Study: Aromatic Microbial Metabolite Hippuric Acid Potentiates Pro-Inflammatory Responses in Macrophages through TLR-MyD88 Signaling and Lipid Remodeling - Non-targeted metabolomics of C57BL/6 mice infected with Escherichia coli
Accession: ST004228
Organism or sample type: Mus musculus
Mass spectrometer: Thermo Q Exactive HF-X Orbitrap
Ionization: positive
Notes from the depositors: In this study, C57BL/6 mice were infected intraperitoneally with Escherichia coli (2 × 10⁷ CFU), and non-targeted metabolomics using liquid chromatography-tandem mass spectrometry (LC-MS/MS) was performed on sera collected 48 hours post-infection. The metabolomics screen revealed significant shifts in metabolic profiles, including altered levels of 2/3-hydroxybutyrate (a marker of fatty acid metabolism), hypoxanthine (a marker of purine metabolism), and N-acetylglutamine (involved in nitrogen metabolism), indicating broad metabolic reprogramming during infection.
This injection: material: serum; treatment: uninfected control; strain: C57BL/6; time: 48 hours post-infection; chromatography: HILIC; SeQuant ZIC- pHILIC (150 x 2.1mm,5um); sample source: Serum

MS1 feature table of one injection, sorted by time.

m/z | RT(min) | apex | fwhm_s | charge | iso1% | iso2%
195.123 | 10.90 | 1.7e6 | 15 | - | - | -
192.051 | 10.90 | 5.0e5 | 8 | - | - | -
234.078 | 10.92 | 1.2e6 | 31 | 1 | 9 | -
308.082 | 10.92 | 6.8e5 | 9 | 2 | 22 | -
171.113 | 10.94 | 5.9e6 | 46 | - | - | -
613.160 | 10.94 | 4.5e6 | 8 | 1 | 23 | 6
669.080 | 10.94 | 2.3e6 | 8 | 1 | 23 | 47
335.044 | 10.94 | 1.0e6 | 8 | 2 | 24 | -
187.001 | 10.94 | 5.8e5 | 9 | - | - | -
336.041 | 10.94 | 4.8e5 | 8 | - | - | -
315.159 | 10.94 | 4.3e5 | 10 | - | - | -
635.142 | 10.94 | 3.5e5 | 8 | - | - | -
194.085 | 10.98 | 6.8e6 | 8 | - | - | -
276.156 | 10.98 | 6.8e6 | 6 | 1 | 11 | -
556.139 | 10.98 | 4.3e5 | 9 | - | - | -
320.109 | 11.00 | 5.7e5 | 9 | - | - | -
277.103 | 11.00 | 4.6e5 | 7 | - | - | -
198.954 | 11.02 | 2.6e6 | 47 | - | - | -
152.585 | 11.02 | 1.5e6 | 8 | 2 | 14 | -
278.573 | 11.02 | 1.1e6 | 7 | - | - | -
191.103 | 11.02 | 3.9e5 | 10 | - | - | -
59.061 | 11.04 | 5.9e6 | 17 | - | - | -
138.582 | 11.04 | 3.8e5 | 10 | - | - | -
88.076 | 11.05 | 5.4e6 | 51 | - | - | -
151.097 | 11.05 | 2.0e6 | 107 | - | - | -
104.107 | 11.05 | 1.5e6 | 3 | - | - | -
158.961 | 11.05 | 1.4e6 | 6 | - | - | -
114.092 | 11.07 | 7.0e6 | 23 | - | - | -
370.099 | 11.09 | 6.1e5 | 9 | - | - | -
215.017 | 11.11 | 2.7e6 | 8 | 1 | 7 | -
176.967 | 11.11 | 9.9e5 | 8 | - | - | -
175.024 | 11.11 | 7.9e5 | 6 | - | - | -
465.945 | 11.11 | 4.8e5 | 9 | - | - | -
230.991 | 11.11 | 3.8e5 | 10 | - | - | -
118.087 | 11.13 | 6.3e6 | 13 | - | - | -
239.139 | 11.13 | 4.1e6 | 60 | - | - | -
147.029 | 11.13 | 1.8e6 | 10 | - | - | -
195.123 | 11.13 | 1.7e6 | 21 | 1 | 11 | -
424.919 | 11.13 | 9.7e5 | 8 | - | - | -
276.196 | 11.13 | 9.0e5 | 400 | - | - | -
90.092 | 11.13 | 7.5e5 | 236 | - | - | -
584.820 | 11.13 | 7.1e5 | 16 | 1 | 30 | 43
156.991 | 11.13 | 7.0e5 | 56 | - | - | -
550.869 | 11.13 | 6.9e5 | 53 | - | - | -
239.968 | 11.13 | 5.9e5 | 76 | - | - | -
408.855 | 11.13 | 5.7e5 | 13 | - | - | -
257.978 | 11.13 | 4.9e5 | 62 | - | - | -
374.905 | 11.13 | 4.3e5 | 51 | - | - | -
52.515 | 11.13 | 3.9e5 | 11 | - | - | -
249.072 | 11.13 | 3.9e5 | 9 | - | - | -
332.005 | 11.13 | 3.8e5 | 12 | - | - | -
313.176 | 11.13 | 3.7e5 | 192 | - | - | -
296.098 | 11.13 | 3.2e5 | 10 | - | - | -
217.998 | 11.15 | 5.6e6 | 24 | 1 | 3 | -
129.019 | 11.15 | 4.2e6 | 10 | 1 | 5 | -
289.981 | 11.15 | 4.0e6 | 10 | 1 | 7 | 39
139.003 | 11.15 | 2.9e6 | 10 | 1 | 5 | -
331.008 | 11.15 | 2.4e6 | 10 | 1 | 14 | 42
280.994 | 11.15 | 2.0e6 | 92 | - | - | -
193.035 | 11.15 | 1.5e6 | 10 | - | - | -
111.008 | 11.15 | 1.4e6 | 9 | - | - | -
307.008 | 11.15 | 1.4e6 | 9 | - | - | -
176.968 | 11.15 | 1.0e6 | 11 | - | - | -
157.014 | 11.15 | 7.3e5 | 9 | - | - | -
256.031 | 11.15 | 7.1e5 | 11 | - | - | -
290.979 | 11.15 | 7.0e5 | 11 | - | - | -
297.057 | 11.15 | 7.0e5 | 10 | - | - | -
193.993 | 11.15 | 5.3e5 | 10 | - | - | -
176.978 | 11.15 | 5.2e5 | 12 | - | - | -
176.953 | 11.15 | 4.3e5 | 10 | - | - | -
449.882 | 11.15 | 4.2e5 | 10 | - | - | -
176.966 | 11.15 | 4.2e5 | 16 | - | - | -
309.003 | 11.15 | 3.8e5 | 11 | - | - | -
262.140 | 11.15 | 3.6e5 | 9 | - | - | -
714.561 | 11.15 | 3.5e5 | 7 | - | - | -
426.914 | 11.15 | 3.5e5 | 8 | - | - | -
157.989 | 11.15 | 3.1e5 | 15 | - | - | -
265.981 | 11.17 | 5.8e5 | 10 | - | - | -
95.997 | 11.18 | 3.3e5 | 4 | - | - | -
168.990 | 11.20 | 7.2e5 | 8 | - | - | -
186.017 | 11.20 | 3.5e5 | 7 | - | - | -
228.196 | 11.20 | 3.3e5 | 119 | - | - | -
158.961 | 11.22 | 2.7e6 | 18 | - | - | -
199.988 | 11.22 | 1.2e6 | 54 | - | - | -
60.081 | 11.22 | 9.5e5 | 6 | - | - | -
188.116 | 11.22 | 6.7e5 | 7 | - | - | -
387.948 | 11.22 | 4.6e5 | 10 | - | - | -
376.124 | 11.22 | 3.5e5 | 9 | - | - | -
177.975 | 11.24 | 1.3e6 | 54 | - | - | -
206.152 | 11.24 | 5.5e5 | 11 | - | - | -
133.028 | 11.24 | 5.2e5 | 8 | - | - | -
248.022 | 11.24 | 4.5e5 | 8 | - | - | -
308.992 | 11.24 | 3.9e5 | 7 | - | - | -
415.932 | 11.24 | 3.6e5 | 24 | - | - | -
114.092 | 11.26 | 7.0e6 | 4 | - | - | -
59.061 | 11.26 | 5.2e6 | 21 | - | - | -
98.984 | 11.26 | 1.3e6 | 74 | - | - | -
193.994 | 11.26 | 4.4e5 | 13 | - | - | -
337.935 | 11.26 | 4.4e5 | 10 | - | - | -
369.962 | 11.28 | 7.4e5 | 22 | - | - | -
107.086 | 11.28 | 3.2e5 | 59 | - | - | -
528.900 | 11.30 | 4.5e6 | 101 | 1 | 5 | -
58.065 | 11.30 | 2.3e6 | 8 | - | - | -
105.104 | 11.30 | 1.9e6 | 6 | - | - | -
113.161 | 11.30 | 1.3e6 | 11 | - | - | -
196.002 | 11.30 | 8.0e5 | 48 | - | - | -
536.886 | 11.30 | 3.5e5 | 7 | - | - | -
88.233 | 11.30 | 3.4e5 | 74 | - | - | -
104.104 | 11.32 | 2.1e6 | 4 | - | - | -
704.864 | 11.32 | 1.3e6 | 95 | - | - | -
113.160 | 11.32 | 1.1e6 | 4 | - | - | -
113.154 | 11.32 | 8.3e5 | 6 | - | - | -
354.940 | 11.32 | 8.2e5 | 46 | - | - | -
60.081 | 11.33 | 3.0e6 | 7 | - | - | -
58.065 | 11.33 | 2.0e6 | 7 | - | - | -
176.967 | 11.33 | 9.6e5 | 22 | - | - | -
103.799 | 11.33 | 5.2e5 | 12 | - | - | -
104.095 | 11.33 | 3.4e5 | 16 | - | - | -
113.161 | 11.35 | 2.9e6 | 12 | - | - | -
104.104 | 11.35 | 2.1e6 | 6 | - | - | -
104.115 | 11.35 | 2.1e6 | 7 | - | - | -
106.111 | 11.35 | 2.0e6 | 12 | - | - | -
113.156 | 11.35 | 8.3e5 | 7 | - | - | -
113.172 | 11.35 | 5.0e5 | 7 | - | - | -
113.169 | 11.35 | 4.9e5 | 10 | - | - | -
104.417 | 11.35 | 4.7e5 | 15 | - | - | -
64.103 | 11.35 | 4.3e5 | 11 | - | - | -
104.094 | 11.35 | 4.2e5 | 8 | - | - | -
131.118 | 11.35 | 3.5e5 | 18 | - | - | -
104.116 | 11.37 | 2.5e6 | 7 | - | - | -
104.099 | 11.37 | 2.1e6 | 10 | - | - | -
104.100 | 11.37 | 1.8e6 | 6 | - | - | -
212.092 | 11.37 | 1.3e6 | 9 | - | - | -
193.995 | 11.37 | 1.1e6 | 8 | - | - | -
59.073 | 11.37 | 7.8e5 | 12 | - | - | -
728.810 | 11.37 | 4.3e5 | 13 | - | - | -
112.158 | 11.39 | 2.2e6 | 12 | - | - | -
114.161 | 11.39 | 1.1e6 | 13 | - | - | -
215.017 | 11.39 | 4.0e5 | 6 | - | - | -
122.097 | 11.39 | 3.1e5 | 24 | - | - | -
60.081 | 11.41 | 4.2e6 | 7 | - | - | -
58.065 | 11.41 | 3.2e6 | 6 | - | - | -
69.138 | 11.41 | 1.3e6 | 15 | - | - | -
66.116 | 11.41 | 6.0e5 | 6 | - | - | -
338.342 | 11.41 | 4.0e5 | 95 | - | - | -
280.264 | 11.41 | 3.4e5 | 45 | - | - | -
195.123 | 11.43 | 1.5e6 | 24 | - | - | -
194.003 | 11.43 | 3.5e5 | 10 | - | - | -
88.076 | 11.45 | 5.6e6 | 6 | - | - | -
176.976 | 11.45 | 7.1e5 | 53 | - | - | -
315.942 | 11.45 | 5.2e5 | 19 | - | - | -
104.113 | 11.48 | 9.5e5 | 9 | - | - | -
111.056 | 11.48 | 3.3e5 | 199 | - | - | -
104.105 | 11.50 | 2.5e6 | 4 | - | - | -
212.099 | 11.50 | 1.1e6 | 10 | - | - | -
266.115 | 11.50 | 3.6e5 | 21 | - | - | -
122.072 | 11.52 | 1.2e6 | 18 | - | - | -
176.968 | 11.52 | 8.2e5 | 20 | - | - | -
144.048 | 11.52 | 4.5e5 | 20 | - | - | -
212.090 | 11.54 | 5.8e5 | 8 | - | - | -
265.112 | 11.58 | 2.8e6 | 20 | - | - | -
172.134 | 11.60 | 2.6e6 | 42 | - | - | -
176.967 | 11.60 | 6.4e5 | 20 | - | - | -
186.161 | 11.60 | 4.2e5 | 86 | - | - | -
61.040 | 11.63 | 1.9e6 | 147 | - | - | -
74.097 | 11.63 | 1.9e6 | 74 | - | - | -
194.085 | 11.65 | 6.6e6 | 13 | - | - | -
221.150 | 11.69 | 5.9e5 | 11 | - | - | -
212.103 | 11.69 | 4.9e5 | 10 | - | - | -
59.061 | 11.71 | 5.6e6 | 12 | - | - | -
175.145 | 11.75 | 5.7e6 | 7 | 1 | 9 | -
308.092 | 11.75 | 7.3e5 | 10 | - | - | -
172.134 | 11.76 | 2.6e6 | 11 | - | - | -
124.097 | 11.76 | 1.3e6 | 198 | - | - | -
171.113 | 11.78 | 4.8e6 | 44 | - | - | -
194.003 | 11.78 | 3.2e5 | 76 | - | - | -
122.081 | 11.80 | 7.0e6 | 34 | - | - | -
132.102 | 11.80 | 1.0e6 | 20 | - | - | -
59.061 | 11.82 | 5.6e6 | 10 | - | - | -
195.123 | 11.82 | 1.6e6 | 17 | - | - | -
124.087 | 11.84 | 4.1e5 | 10 | - | - | -
140.156 | 11.84 | 3.5e5 | 12 | - | - | -
176.967 | 11.86 | 5.6e5 | 38 | - | - | -
62.060 | 11.88 | 1.6e6 | 5 | - | - | -
147.113 | 11.93 | 6.6e6 | 14 | 1 | 6 | -
116.071 | 11.95 | 1.7e6 | 18 | - | - | -
129.103 | 11.95 | 3.7e5 | 14 | - | - | -
171.113 | 12.01 | 4.8e6 | 10 | - | - | -
204.148 | 12.01 | 4.2e5 | 14 | - | - | -
195.123 | 12.05 | 1.5e6 | 26 | - | - | -
50.787 | 12.05 | 3.1e5 | 14 | - | - | -
162.164 | 12.07 | 5.0e5 | 14 | - | - | -
152.129 | 12.08 | 2.9e6 | 102 | - | - | -
61.040 | 12.08 | 1.7e6 | 5 | - | - | -
59.061 | 12.10 | 5.8e6 | 9 | - | - | -
357.250 | 12.10 | 5.1e5 | 12 | 1 | 22 | -
179.129 | 12.14 | 4.9e5 | 12 | - | - | -
194.085 | 12.18 | 6.9e6 | 34 | - | - | -
172.134 | 12.18 | 2.5e6 | 12 | - | - | -
126.103 | 12.20 | 2.3e6 | 17 | - | - | -
176.977 | 12.29 | 3.5e5 | 15 | - | - | -
109.102 | 12.31 | 1.1e6 | 279 | - | - | -
59.061 | 12.33 | 6.0e6 | 20 | - | - | -
109.076 | 12.35 | 6.7e5 | 54 | - | - | -
84.081 | 12.35 | 6.0e5 | 12 | - | - | -
156.077 | 12.39 | 3.3e6 | 10 | - | - | -
61.040 | 12.39 | 2.1e6 | 30 | - | - | -
172.134 | 12.40 | 2.6e6 | 8 | - | - | -
176.967 | 12.42 | 5.4e5 | 41 | - | - | -
552.846 | 12.46 | 9.8e5 | 147 | - | - | -
411.918 | 12.46 | 3.4e5 | 126 | - | - | -
100.112 | 12.48 | 3.4e5 | 30 | - | - | -
141.114 | 12.50 | 1.6e6 | 183 | - | - | -
239.139 | 12.52 | 3.9e6 | 79 | - | - | -
198.954 | 12.52 | 3.3e6 | 67 | - | - | -
195.123 | 12.52 | 1.3e6 | 5 | - | - | -
176.968 | 12.54 | 6.2e5 | 17 | - | - | -
193.994 | 12.54 | 3.2e5 | 27 | - | - | -
404.176 | 12.57 | 7.0e5 | 23 | 1 | 20 | -
394.892 | 12.57 | 6.4e5 | 124 | - | - | -
122.081 | 12.59 | 7.3e6 | 15 | - | - | -
194.078 | 12.59 | 3.1e5 | 19 | 2 | 32 | -
91.054 | 12.61 | 1.5e6 | 10 | - | - | -
194.085 | 12.63 | 6.9e6 | 30 | - | - | -
191.139 | 12.63 | 4.1e6 | 11 | 1 | 10 | -
212.090 | 12.63 | 6.3e5 | 27 | - | - | -
202.592 | 12.65 | 8.1e5 | 24 | - | - | -
210.080 | 12.65 | 3.3e5 | 161 | - | - | -
195.123 | 12.67 | 1.4e6 | 8 | - | - | -
550.882 | 12.67 | 7.0e5 | 136 | - | - | -
149.024 | 12.69 | 7.3e6 | 7 | - | - | -
172.134 | 12.69 | 2.7e6 | 16 | - | - | -
118.087 | 12.71 | 6.6e6 | 98 | - | - | -
59.061 | 12.71 | 6.0e6 | 11 | - | - | -
86.097 | 12.71 | 9.0e5 | 20 | - | - | -
165.088 | 12.72 | 2.3e6 | 12 | - | - | -
172.097 | 12.72 | 3.8e5 | 121 | - | - | -
124.087 | 12.76 | 2.3e6 | 35 | 1 | 7 | -
171.096 | 12.76 | 1.6e6 | 58 | - | - | -
91.054 | 12.76 | 1.6e6 | 38 | - | - | -
72.081 | 12.78 | 1.9e6 | 20 | - | - | -
212.090 | 12.78 | 7.2e5 | 35 | - | - | -
176.968 | 12.78 | 4.6e5 | 31 | - | - | -
115.087 | 12.82 | 3.1e6 | 10 | 1 | 5 | -
70.065 | 12.82 | 5.6e5 | 15 | - | - | -
485.026 | 12.82 | 3.4e5 | 16 | - | - | -
194.085 | 12.84 | 6.6e6 | 8 | - | - | -
165.088 | 12.84 | 3.5e6 | 7 | - | - | -
195.123 | 12.84 | 1.3e6 | 6 | - | - | -
72.081 | 12.87 | 2.3e6 | 6 | - | - | -
122.082 | 12.93 | 7.3e6 | 20 | - | - | -
246.182 | 12.93 | 7.0e6 | 12 | 1 | 9 | -
118.087 | 12.93 | 6.4e6 | 38 | - | - | -
59.061 | 12.93 | 6.0e6 | 11 | - | - | -
88.076 | 12.93 | 5.7e6 | 33 | - | - | -
171.113 | 12.93 | 4.7e6 | 40 | - | - | -
72.081 | 12.93 | 2.6e6 | 14 | 1 | 6 | -
151.097 | 12.93 | 1.6e6 | 165 | - | - | -
195.123 | 12.93 | 1.3e6 | 21 | - | - | -
123.595 | 12.93 | 8.1e5 | 10 | - | - | -
172.134 | 12.95 | 2.5e6 | 18 | - | - | -
124.087 | 12.99 | 1.9e6 | 9 | - | - | -
84.081 | 12.99 | 7.0e5 | 12 | - | - | -
194.085 | 13.01 | 6.8e6 | 19 | - | - | -
88.076 | 13.01 | 5.8e6 | 35 | - | - | -
59.061 | 13.01 | 5.8e6 | 24 | - | - | -
189.135 | 13.01 | 2.8e6 | 15 | - | - | -
130.087 | 13.01 | 1.6e6 | 18 | 1 | 6 | -
198.954 | 13.08 | 3.5e6 | 25 | - | - | -
138.075 | 13.08 | 4.9e5 | 15 | - | - | -
152.129 | 13.12 | 3.0e6 | 24 | - | - | -
122.081 | 13.14 | 6.9e6 | 11 | - | - | -
144.983 | 13.14 | 2.0e6 | 214 | - | - | -
260.172 | 13.14 | 1.7e6 | 14 | - | - | -
124.087 | 13.14 | 1.5e6 | 6 | - | - | -
172.134 | 13.18 | 2.5e6 | 8 | - | - | -
61.040 | 13.19 | 2.0e6 | 19 | - | - | -
374.918 | 13.25 | 1.7e6 | 136 | - | - | -
114.092 | 13.27 | 7.3e6 | 52 | - | - | -
124.087 | 13.27 | 1.1e6 | 23 | - | - | -
158.961 | 13.27 | 1.0e6 | 17 | - | - | -
122.081 | 13.31 | 7.2e6 | 5 | - | - | -
176.967 | 13.35 | 4.8e5 | 33 | - | - | -
144.982 | 13.40 | 2.2e6 | 15 | 1 | 5 | -
158.961 | 13.40 | 8.4e5 | 18 | - | - | -
177.103 | 13.44 | 6.1e6 | 6 | - | - | -
171.113 | 13.44 | 4.7e6 | 56 | - | - | -
149.024 | 13.46 | 7.2e6 | 23 | - | - | -
172.134 | 13.46 | 2.6e6 | 28 | - | - | -
95.061 | 13.46 | 6.7e5 | 79 | - | - | -
239.106 | 13.48 | 5.3e5 | 21 | - | - | -
234.077 | 13.48 | 3.9e5 | 25 | - | - | -
83.061 | 13.50 | 1.1e6 | 169 | - | - | -
174.124 | 13.51 | 4.9e5 | 10 | - | - | -
156.073 | 13.53 | 6.7e5 | 8 | - | - | -
191.103 | 13.53 | 4.8e5 | 14 | - | - | -
359.204 | 13.53 | 3.7e5 | 15 | - | - | -
130.083 | 13.53 | 3.3e5 | 6 | - | - | -
93.045 | 13.53 | 3.1e5 | 27 | - | - | -
129.103 | 13.55 | 1.9e6 | 12 | 1 | 6 | -
323.077 | 13.55 | 1.8e6 | 17 | 1 | 9 | -
157.074 | 13.55 | 9.7e5 | 38 | - | - | -
213.093 | 13.55 | 3.7e5 | 33 | - | - | -
101.108 | 13.55 | 3.3e5 | 12 | - | - | -
499.041 | 13.57 | 2.5e6 | 20 | - | - | -
137.104 | 13.57 | 1.5e6 | 11 | - | - | -
645.147 | 13.57 | 4.8e5 | 10 | - | - | -
469.183 | 13.57 | 4.0e5 | 9 | - | - | -
155.127 | 13.59 | 5.9e6 | 8 | - | - | -
157.080 | 13.59 | 5.2e6 | 5 | - | - | -
148.110 | 13.59 | 1.2e6 | 12 | - | - | -
212.090 | 13.59 | 9.2e5 | 33 | - | - | -
345.059 | 13.59 | 7.9e5 | 14 | - | - | -
102.092 | 13.59 | 6.3e5 | 23 | - | - | -
521.023 | 13.59 | 5.5e5 | 19 | - | - | -
112.076 | 13.59 | 5.1e5 | 12 | - | - | -
169.095 | 13.59 | 4.6e5 | 16 | - | - | -
358.201 | 13.61 | 2.9e6 | 12 | - | - | -
90.095 | 13.61 | 8.8e5 | 12 | - | - | -
59.061 | 13.63 | 5.6e6 | 14 | - | - | -
164.091 | 13.63 | 3.1e5 | 37 | - | - | -
155.127 | 13.65 | 5.6e6 | 8 | - | - | -
118.079 | 13.65 | 1.9e6 | 42 | - | - | -
222.113 | 13.65 | 4.4e5 | 266 | - | - | -
164.085 | 13.67 | 6.5e5 | 29 | - | - | -
675.006 | 13.67 | 4.8e5 | 25 | - | - | -
160.072 | 13.67 | 4.2e5 | 18 | - | - | -
149.024 | 13.68 | 7.0e6 | 7 | - | - | -
195.123 | 13.68 | 1.1e6 | 9 | - | - | -
156.082 | 13.68 | 3.2e5 | 15 | - | - | -
156.081 | 13.70 | 7.2e5 | 27 | - | - | -
158.961 | 13.72 | 8.5e5 | 5 | - | - | -
253.023 | 13.72 | 5.2e5 | 85 | - | - | -
161.079 | 13.74 | 6.7e6 | 9 | - | - | -
212.102 | 13.74 | 9.2e5 | 16 | - | - | -
160.080 | 13.74 | 6.6e5 | 20 | - | - | -
175.119 | 13.76 | 3.6e6 | 5 | - | - | -
172.134 | 13.76 | 2.4e6 | 11 | - | - | -
59.061 | 13.80 | 5.3e6 | 10 | - | - | -
195.123 | 13.80 | 1.1e6 | 10 | - | - | -
88.076 | 13.82 | 6.0e6 | 33 | - | - | -
61.040 | 13.85 | 1.9e6 | 63 | - | - | -
158.961 | 13.85 | 9.9e5 | 26 | - | - | -
148.076 | 13.85 | 3.4e5 | 33 | - | - | -
73.065 | 13.87 | 5.5e5 | 262 | - | - | -
175.114 | 13.93 | 1.2e6 | 16 | - | - | -
118.087 | 13.95 | 6.3e6 | 18 | - | - | -
122.081 | 13.95 | 5.7e6 | 8 | - | - | -
170.093 | 13.95 | 2.9e6 | 33 | - | - | -
175.113 | 13.95 | 1.2e6 | 5 | - | - | -
388.190 | 13.95 | 9.3e5 | 33 | - | - | -
176.968 | 13.95 | 5.1e5 | 36 | - | - | -
160.080 | 13.95 | 5.0e5 | 10 | - | - | -
176.976 | 13.95 | 4.5e5 | 9 | - | - | -
110.072 | 13.97 | 7.4e6 | 15 | - | - | -
160.072 | 13.97 | 4.8e5 | 32 | - | - | -
175.136 | 13.97 | 3.5e5 | 20 | - | - | -
175.105 | 13.99 | 7.4e5 | 9 | - | - | -
175.099 | 13.99 | 7.2e5 | 11 | - | - | -
162.083 | 13.99 | 3.4e5 | 30 | - | - | -
175.132 | 14.00 | 5.7e5 | 10 | - | - | -
175.111 | 14.00 | 5.6e5 | 9 | - | - | -
175.129 | 14.00 | 4.9e5 | 7 | - | - | -
175.795 | 14.00 | 3.2e5 | 14 | - | - | -
158.093 | 14.02 | 2.8e6 | 15 | 1 | 7 | 4
175.124 | 14.02 | 2.5e6 | 17 | - | - | -
175.101 | 14.02 | 9.1e5 | 16 | - | - | -
112.087 | 14.02 | 7.0e5 | 72 | - | - | -
527.048 | 14.02 | 4.1e5 | 11 | - | - | -
149.024 | 14.04 | 6.4e6 | 6 | - | - | -
176.116 | 14.04 | 5.3e6 | 16 | 1 | 6 | -
386.207 | 14.04 | 2.4e6 | 15 | 1 | 12 | -
70.065 | 14.04 | 4.0e5 | 11 | - | - | -
130.098 | 14.06 | 3.4e6 | 15 | 1 | 7 | -
195.123 | 14.06 | 8.9e5 | 10 | - | - | -
176.974 | 14.06 | 8.2e5 | 8 | - | - | -
70.065 | 14.06 | 3.2e5 | 11 | - | - | -
116.071 | 14.08 | 3.4e6 | 16 | - | - | -
184.124 | 14.08 | 1.2e6 | 16 | - | - | -
197.101 | 14.08 | 3.3e5 | 10 | - | - | -
114.092 | 14.10 | 6.9e6 | 17 | - | - | -
175.138 | 14.10 | 9.5e5 | 15 | - | - | -
175.102 | 14.10 | 6.9e5 | 10 | - | - | -
184.131 | 14.10 | 4.6e5 | 14 | - | - | -
175.107 | 14.10 | 4.0e5 | 16 | - | - | -
152.128 | 14.14 | 3.3e6 | 20 | - | - | -
91.054 | 14.14 | 1.4e6 | 37 | - | - | -
212.090 | 14.14 | 6.5e5 | 27 | - | - | -
59.061 | 14.17 | 6.0e6 | 15 | - | - | -
88.076 | 14.17 | 5.8e6 | 11 | - | - | -
189.135 | 14.17 | 1.4e6 | 16 | 1 | 12 | -
259.967 | 14.19 | 3.9e5 | 246 | - | - | -
165.088 | 14.21 | 6.6e6 | 6 | - | - | -
122.081 | 14.23 | 6.6e6 | 12 | - | - | -
165.088 | 14.25 | 7.1e6 | 36 | - | - | -
149.024 | 14.25 | 6.9e6 | 22 | - | - | -
110.072 | 14.25 | 6.6e6 | 11 | - | - | -
144.982 | 14.25 | 2.3e6 | 53 | - | - | -
172.134 | 14.27 | 2.5e6 | 6 | - | - | -
198.954 | 14.31 | 3.4e6 | 67 | - | - | -
